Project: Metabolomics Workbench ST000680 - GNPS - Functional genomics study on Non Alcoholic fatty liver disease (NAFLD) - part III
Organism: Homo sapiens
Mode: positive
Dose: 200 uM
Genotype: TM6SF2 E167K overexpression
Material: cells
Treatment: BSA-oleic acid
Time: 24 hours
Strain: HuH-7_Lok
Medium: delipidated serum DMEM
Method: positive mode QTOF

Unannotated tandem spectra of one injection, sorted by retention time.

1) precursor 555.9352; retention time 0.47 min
195.9756 [31]
261.9220 [22]
277.0789 [11]
277.9753 [7]
359.8983 [17]
359.9201 [14]
359.9922 [13]
375.9595 [22]
425.1339 [100]
457.8940 [12]
457.9842 [10]
458.0609 [12]
458.0809 [8]
555.9352 [55]

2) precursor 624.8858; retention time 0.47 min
136.9383 [23]
166.9485 [33]
234.9129 [19]
346.9207 [20]
346.9505 [17]
425.1387 [16]
427.1336 [39]
428.9387 [22]
429.0518 [18]
526.9043 [32]
526.9260 [31]
527.0257 [24]
527.0568 [16]
624.8813 [100]

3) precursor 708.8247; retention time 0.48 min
222.9880 [8]
234.9148 [13]
316.9202 [9]
332.8972 [17]
425.1062 [7]
425.1324 [27]
453.1656 [100]
469.1624 [7]
512.8662 [9]
512.8855 [16]
529.0807 [5]
609.0296 [6]
610.8446 [39]
610.8860 [10]

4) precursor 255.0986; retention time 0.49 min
57.0716 [4]
137.0986 [3]
139.0782 [7]
177.1265 [5]
177.1659 [4]
179.1071 [3]
181.0625 [5]
181.0815 [11]
195.1370 [9]
199.0914 [7]
199.0997 [9]
219.1365 [6]
237.1478 [10]
255.1008 [100]

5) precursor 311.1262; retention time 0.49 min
112.8951 [2]
114.8928 [5]
153.0527 [5]
181.0510 [2]
191.1074 [5]
209.1164 [44]
212.8431 [2]
212.9691 [3]
237.1118 [39]
255.1203 [14]
293.1172 [3]
293.1741 [12]
311.1239 [100]

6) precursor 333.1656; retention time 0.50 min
136.9398 [100]
234.9171 [98]

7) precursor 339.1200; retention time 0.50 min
112.8965 [5]
129.0544 [3]
158.9964 [5]
180.0519 [3]
181.0609 [3]
209.0590 [7]
219.0220 [5]
222.1784 [5]
222.1935 [3]
223.9691 [4]
257.0836 [6]
278.9536 [4]
279.0418 [4]
339.1205 [100]

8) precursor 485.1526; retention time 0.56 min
69.0484 [1]
71.0621 [15]
387.0848 [1]
387.1138 [1]
387.1863 [1]
425.1099 [1]
425.1364 [2]
427.1329 [1]
468.1681 [1]
483.5790 [1]
485.1550 [100]

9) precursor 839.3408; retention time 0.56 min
425.1360 [33]
453.1667 [100]
839.3372 [14]

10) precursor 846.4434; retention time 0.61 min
119.0860 [11]
281.1382 [7]
415.2106 [100]
432.2374 [53]
846.4406 [25]

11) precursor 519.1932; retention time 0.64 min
437.1931 [100]
459.1732 [5]
519.1948 [26]

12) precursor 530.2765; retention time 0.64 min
70.0674 [4]
116.0703 [23]
116.1068 [2]
116.1449 [7]
119.0876 [10]
135.0805 [2]
281.1390 [3]
415.2110 [29]
454.1757 [7]
456.1746 [2]
513.3659 [3]
528.5916 [2]
530.2726 [100]

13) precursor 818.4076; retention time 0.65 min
119.0850 [10]
387.1819 [22]
404.2099 [11]
415.2107 [100]
432.2369 [62]
818.4195 [40]

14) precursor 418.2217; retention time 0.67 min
91.0569 [2]
107.0851 [2]
119.0515 [2]
119.0865 [36]
120.0887 [34]
121.0923 [10]
122.0964 [2]
133.0623 [2]
135.0804 [3]
136.0806 [3]
267.1183 [2]
383.1541 [2]
383.1902 [5]
418.2203 [100]

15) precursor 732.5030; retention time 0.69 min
318.3005 [100]
453.1668 [27]
454.1710 [40]
732.5124 [13]

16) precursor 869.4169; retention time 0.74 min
453.1662 [44]
454.1704 [63]
455.1679 [100]

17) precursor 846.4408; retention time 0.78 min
119.0862 [9]
281.1387 [6]
415.2124 [100]
432.2390 [32]
846.4426 [19]

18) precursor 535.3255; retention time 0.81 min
437.1938 [9]
453.1670 [100]
475.1485 [19]
535.3262 [19]

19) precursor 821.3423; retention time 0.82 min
407.1404 [13]
407.1867 [4]
437.1932 [7]
453.1676 [100]
821.3458 [18]

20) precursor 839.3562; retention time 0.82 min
425.1454 [53]
453.1670 [100]
455.1666 [5]
839.3514 [34]

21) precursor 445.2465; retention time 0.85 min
59.0625 [13]
119.0891 [2]
202.9620 [3]
220.9720 [2]
230.2421 [1]
301.1357 [1]
311.1480 [1]
333.0987 [3]
344.1378 [2]
385.2189 [1]
386.1752 [1]
428.2150 [3]
428.2954 [1]
445.2437 [100]

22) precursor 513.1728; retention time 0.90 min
99.0943 [3]
119.0837 [3]
189.0180 [3]
215.0407 [2]
233.0448 [4]
245.0420 [3]
259.0629 [4]
289.0728 [2]
319.0861 [8]
379.0972 [5]
415.2124 [5]
453.1604 [36]
478.2269 [3]
513.1792 [100]

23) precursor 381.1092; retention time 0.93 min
96.0923 [1]
102.1294 [5]
103.1322 [2]
113.0644 [1]
133.0616 [2]
172.9530 [1]
185.1039 [1]
239.1334 [1]
252.0358 [1]
299.1562 [2]
299.1720 [2]
321.1295 [1]
321.2155 [1]
381.1091 [100]

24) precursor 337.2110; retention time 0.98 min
59.0629 [54]
133.0651 [4]
279.0924 [5]
337.2135 [100]

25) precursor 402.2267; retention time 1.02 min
133.0642 [100]
235.1307 [13]
251.1272 [71]
385.2036 [36]
385.3356 [4]

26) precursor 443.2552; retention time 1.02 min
59.0628 [19]
71.0870 [1]
119.0842 [13]
120.9996 [3]
147.1191 [2]
291.1094 [3]
301.1371 [18]
338.9897 [2]
382.9170 [3]
383.0136 [4]
383.2664 [5]
398.2032 [3]
407.2855 [2]
443.2497 [100]

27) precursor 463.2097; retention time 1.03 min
59.0630 [9]
220.9706 [3]
330.1233 [2]
334.0940 [2]
342.0265 [2]
381.1211 [3]
422.1737 [7]
428.2306 [4]
430.0741 [3]
446.1238 [1]
446.2288 [7]
463.2095 [100]

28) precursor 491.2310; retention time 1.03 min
59.0627 [17]
184.0681 [1]
266.1102 [2]
310.9659 [3]
386.9044 [4]
409.1534 [8]
409.1620 [5]
456.2721 [3]
474.2578 [1]
474.3269 [7]
474.3423 [2]
491.2325 [100]

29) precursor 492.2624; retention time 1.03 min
88.1120 [9]
104.1046 [9]
125.0005 [9]
184.0733 [100]
363.1441 [8]
363.1818 [8]
421.3480 [8]
431.9480 [9]
457.2509 [20]
457.3566 [11]
474.2954 [40]
475.2232 [13]
475.2970 [16]
492.2642 [26]

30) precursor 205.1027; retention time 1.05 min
65.0392 [4]
84.9959 [6]
93.0362 [4]
103.0079 [11]
118.0668 [6]
118.0910 [5]
121.0249 [10]
145.0113 [6]
145.0517 [6]
149.0235 [100]

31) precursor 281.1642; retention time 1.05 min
123.0341 [7]
149.0227 [54]
150.0267 [78]
151.0282 [100]
206.0888 [8]
207.0929 [15]
263.1917 [4]
263.2383 [4]
281.1654 [31]

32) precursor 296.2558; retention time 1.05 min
149.0232 [100]
205.0851 [18]
279.1596 [26]
296.2555 [13]

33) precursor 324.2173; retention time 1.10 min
112.0489 [11]
149.0237 [37]
164.0485 [7]
205.0891 [6]
271.2060 [22]
279.0947 [5]
279.1546 [23]
289.2123 [13]
289.2463 [11]
306.1181 [6]
306.2333 [6]
307.1741 [5]
307.1936 [4]
324.2207 [100]

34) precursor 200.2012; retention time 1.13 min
54.9881 [8]
98.9758 [100]
140.0026 [19]
158.9953 [11]
159.0307 [13]
200.2000 [69]

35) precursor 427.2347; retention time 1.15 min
59.0621 [19]
88.1149 [2]
119.0917 [2]
121.0680 [4]
165.0887 [1]
198.1771 [5]
315.1795 [11]
367.2087 [2]
368.3198 [1]
369.2020 [3]
385.1864 [7]
395.1756 [1]
409.2661 [1]
427.2351 [100]

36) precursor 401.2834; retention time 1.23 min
121.0634 [9]
133.0662 [8]
165.0905 [10]
166.0923 [6]
234.1058 [7]
234.1871 [9]
249.1116 [7]
250.1157 [8]
255.2146 [6]
271.1526 [35]
272.1553 [63]
319.1154 [9]
341.0929 [6]
384.2849 [100]

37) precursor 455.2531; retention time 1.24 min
59.0620 [45]
119.0857 [3]
283.1830 [2]
438.3570 [3]
453.7002 [2]
455.2535 [100]

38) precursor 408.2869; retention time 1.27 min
129.1030 [2]
130.1563 [2]
149.0231 [21]
167.0323 [3]
195.1133 [2]
283.0481 [4]
304.0606 [2]
348.0258 [3]
373.3073 [2]
391.1053 [5]
391.2745 [12]
391.2935 [12]
391.3372 [5]
408.2861 [100]

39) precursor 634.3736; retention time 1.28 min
88.1133 [13]
89.0609 [4]
133.0859 [9]
177.1063 [5]
184.0739 [3]
247.1988 [3]
265.1642 [6]
291.2341 [17]
335.2533 [3]
491.2860 [5]
493.3733 [2]
617.4256 [58]
617.4750 [3]
634.3727 [100]

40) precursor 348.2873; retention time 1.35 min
57.0726 [9]
98.9856 [17]
109.1020 [5]
113.0611 [9]
119.0348 [5]
136.0615 [100]
176.9823 [5]
253.0060 [13]
285.2552 [6]
313.2720 [38]
330.9963 [26]
331.2545 [12]
331.2888 [26]
348.2853 [63]

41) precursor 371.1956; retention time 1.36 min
59.0624 [17]
59.0724 [4]
159.0206 [13]
259.1890 [6]
267.0070 [4]
335.2469 [6]
336.2930 [14]
336.3173 [9]
353.2936 [4]
353.3249 [29]
354.2155 [6]
354.3497 [4]
355.3068 [4]
371.1978 [100]

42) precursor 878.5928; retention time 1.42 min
332.3305 [100]
579.5290 [5]

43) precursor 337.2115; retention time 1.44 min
59.0626 [100]
279.0966 [4]
337.2156 [69]

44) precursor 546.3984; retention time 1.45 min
124.9981 [1]
133.0870 [2]
165.0911 [2]
177.1104 [2]
184.0729 [20]
247.2101 [2]
291.2342 [4]
335.2658 [1]
403.2354 [5]
528.3453 [2]
529.3778 [24]
546.3931 [100]

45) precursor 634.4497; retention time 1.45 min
88.1138 [5]
133.0840 [3]
163.1099 [1]
177.1114 [2]
221.1426 [1]
291.2354 [4]
335.2597 [3]
491.2957 [2]
493.3915 [1]
518.3152 [2]
573.3975 [3]
617.4232 [19]
632.3361 [2]
634.4543 [100]

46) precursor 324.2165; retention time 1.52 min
112.0518 [5]
113.0611 [7]
123.0621 [5]
149.0225 [37]
205.0844 [25]
251.1706 [7]
263.9827 [9]
271.1930 [5]
279.1592 [58]
289.1650 [10]
307.2254 [5]
307.2654 [14]
307.2866 [5]
324.2134 [100]

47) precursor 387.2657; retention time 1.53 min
130.0473 [3]
215.1460 [3]
226.2541 [5]
238.2569 [2]
267.1623 [14]
267.2047 [2]
284.2477 [25]
305.1318 [2]
327.1816 [3]
327.2065 [2]
329.3222 [7]
370.1984 [2]
370.2495 [7]
387.2663 [100]

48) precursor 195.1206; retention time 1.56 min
89.0626 [8]
136.0520 [19]
152.0624 [3]
163.0458 [7]
195.1214 [100]

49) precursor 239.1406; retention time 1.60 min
57.0704 [2]
84.0820 [2]
105.0332 [9]
110.0251 [7]
127.0533 [4]
155.0408 [9]
161.0389 [5]
163.0752 [22]
169.0970 [4]
170.0786 [25]
197.0899 [25]
197.1325 [3]
221.1565 [9]
239.1431 [100]

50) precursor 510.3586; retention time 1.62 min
59.0617 [2]
88.1101 [2]
184.0715 [47]
450.2269 [2]
492.3069 [4]
492.3300 [2]
510.3541 [100]

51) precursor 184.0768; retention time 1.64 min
71.0792 [10]
82.9987 [91]
84.0837 [8]
86.0978 [13]
101.0088 [39]
101.1090 [13]
104.1077 [5]
124.0245 [48]
125.0004 [17]
125.1050 [6]
143.0115 [9]
143.0528 [39]
161.0675 [7]
184.0738 [100]

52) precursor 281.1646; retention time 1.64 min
122.0328 [5]
123.0352 [4]
149.0225 [56]
150.0255 [83]
151.0275 [100]
206.0898 [10]
207.0899 [20]
281.1665 [34]

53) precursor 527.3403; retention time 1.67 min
122.0701 [23]
126.0375 [2]
406.2752 [22]
510.4153 [2]
527.3380 [100]

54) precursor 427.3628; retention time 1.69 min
59.0617 [1]
85.0295 [3]
86.0351 [1]
105.0299 [1]
150.0193 [1]
241.1602 [2]
242.1605 [2]
315.1240 [1]
367.1953 [13]
368.1998 [2]
368.2870 [2]
409.3450 [2]
410.3536 [1]
427.3604 [100]

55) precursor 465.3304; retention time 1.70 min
59.0629 [24]
209.0692 [1]
220.1314 [2]
235.1461 [3]
315.1541 [1]
331.1527 [1]
405.1679 [1]
448.1043 [2]
465.3291 [100]

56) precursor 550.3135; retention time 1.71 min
119.0859 [25]
133.0632 [7]
135.0792 [4]
184.0741 [22]
237.1635 [19]
297.1257 [5]
309.1314 [11]
399.2098 [8]
413.1920 [8]
533.2916 [100]

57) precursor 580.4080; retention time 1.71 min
184.0729 [14]
301.1436 [30]
302.1444 [30]
302.3053 [21]
504.3534 [8]
522.3547 [100]
580.4135 [12]

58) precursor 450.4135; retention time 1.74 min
59.0637 [24]
60.0623 [5]
88.1128 [62]
171.1466 [4]
175.0108 [4]
390.0241 [8]
390.1515 [7]
391.2809 [5]
409.2459 [7]
433.1533 [17]
433.1749 [7]
433.2504 [54]
433.3335 [4]
450.4100 [100]

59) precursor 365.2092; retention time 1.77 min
59.0647 [3]
88.1148 [4]
149.0185 [5]
152.0963 [5]
205.0818 [6]
244.1416 [16]
279.1599 [20]
282.1407 [7]
320.2966 [21]
324.2156 [5]
330.2295 [7]
330.2808 [3]
348.1761 [2]
365.2062 [100]

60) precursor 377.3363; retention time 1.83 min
59.0624 [89]
98.9718 [4]
214.9436 [24]
217.0491 [4]
256.8897 [4]
256.9621 [100]
261.0420 [45]
261.0553 [7]
279.1578 [5]
295.0941 [5]
317.0272 [5]
342.3123 [18]
360.3242 [13]
